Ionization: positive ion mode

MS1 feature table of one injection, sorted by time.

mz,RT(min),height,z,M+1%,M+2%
145.002,0.05,4.0e3,-,-,-
316.053,0.06,8.1e3,-,-,-
144.999,0.08,4.0e3,-,-,-
126.990,0.09,4.4e3,-,-,-
279.910,0.09,4.1e3,1,27,-
231.904,0.10,5.6e3,-,-,-
274.965,0.11,3.9e3,-,-,-
218.974,0.11,4.8e3,-,-,-
271.916,0.13,3.7e3,-,-,-
216.083,0.13,3.5e3,-,-,-
220.166,0.14,4.8e3,-,-,-
216.086,0.16,3.3e3,-,-,-
146.974,0.18,3.6e3,-,-,-
145.003,0.19,4.4e3,-,-,-
255.945,0.20,9.8e3,-,-,-
231.907,0.20,6.4e3,-,-,-
176.553,0.20,5.1e3,-,-,-
255.010,0.20,3.9e3,-,-,-
202.015,0.21,4.0e3,-,-,-
129.979,0.22,4.2e3,-,-,-
301.074,0.22,3.3e3,-,-,-
241.976,0.23,3.8e3,-,-,-
146.973,0.23,3.6e3,-,-,-
279.910,0.25,3.9e3,-,-,-
202.011,0.25,4.1e3,-,-,-
126.989,0.26,4.2e3,-,-,-
295.119,0.28,5.5e3,-,-,-
297.116,0.28,3.4e3,-,-,-
265.143,0.29,3.3e3,-,-,-
129.137,0.29,1.5e4,1,10,-
112.110,0.29,1.0e4,-,-,-
146.163,0.29,8.3e3,-,-,-
271.916,0.29,3.9e3,-,-,-
305.148,0.30,4.7e3,-,-,-
274.968,0.30,7.8e3,-,-,-
145.008,0.30,7.6e3,-,-,-
159.558,0.30,5.2e3,-,-,-
275.987,0.30,4.3e3,-,-,-
302.040,0.30,4.2e3,-,-,-
239.966,0.31,1.9e4,-,-,-
255.942,0.31,1.8e4,-,-,-
169.045,0.31,1.8e4,-,-,-
198.939,0.31,1.8e4,1,16,-
146.028,0.31,1.5e4,-,-,-
199.611,0.31,1.4e4,3,20,-
323.090,0.31,1.0e4,1,33,-
124.085,0.31,1.0e4,-,-,-
168.023,0.31,7.6e3,-,-,-
168.564,0.31,7.4e3,-,-,-
125.036,0.31,7.2e3,-,-,-
258.982,0.31,7.1e3,-,-,-
341.104,0.31,6.3e3,-,-,-
171.099,0.31,6.1e3,-,-,-
300.076,0.31,6.1e3,-,-,-
149.951,0.31,5.6e3,-,-,-
213.967,0.31,5.4e3,-,-,-
73.530,0.31,5.3e3,-,-,-
230.889,0.31,4.8e3,-,-,-
83.013,0.31,3.5e3,-,-,-
177.571,0.31,3.2e3,-,-,-
261.157,0.31,7.8e3,-,-,-
204.132,0.31,7.3e3,-,-,-
216.950,0.31,6.8e3,-,-,-
234.144,0.31,5.1e3,-,-,-
109.073,0.31,4.1e3,-,-,-
126.100,0.31,3.9e3,-,-,-
218.151,0.32,1.7e4,-,-,-
84.079,0.32,1.3e4,-,-,-
487.217,0.32,5.4e3,-,-,-
185.113,0.32,5.0e3,-,-,-
424.894,0.32,1.4e4,-,-,-
218.148,0.32,1.3e4,-,-,-
236.904,0.32,1.0e4,-,-,-
272.943,0.32,9.6e3,-,-,-
169.093,0.32,8.0e3,-,-,-
420.970,0.32,7.5e3,-,-,-
306.892,0.32,7.2e3,-,-,-
540.970,0.32,6.5e3,-,-,-
356.906,0.32,5.4e3,-,-,-
492.886,0.32,5.1e3,-,-,-
440.871,0.33,1.9e4,-,-,-
336.843,0.33,1.7e4,-,-,-
562.964,0.33,1.7e4,-,-,-
327.052,0.33,1.5e4,-,-,-
456.845,0.33,1.4e4,-,-,-
578.939,0.33,1.2e4,-,-,-
524.836,0.33,9.6e3,-,-,-
660.810,0.33,8.7e3,-,-,-
200.039,0.33,8.6e3,-,-,-
508.858,0.33,8.3e3,-,-,-
322.866,0.33,8.1e3,-,-,-
576.850,0.33,7.0e3,-,-,-
676.787,0.33,6.8e3,-,-,-
540.810,0.33,6.5e3,-,-,-
728.800,0.33,6.1e3,-,-,-
388.855,0.33,4.9e3,-,-,-
712.827,0.33,4.8e3,-,-,-
361.001,0.33,4.0e3,-,-,-
864.776,0.33,3.1e3,-,-,-
714.753,0.33,1.9e4,-,-,-
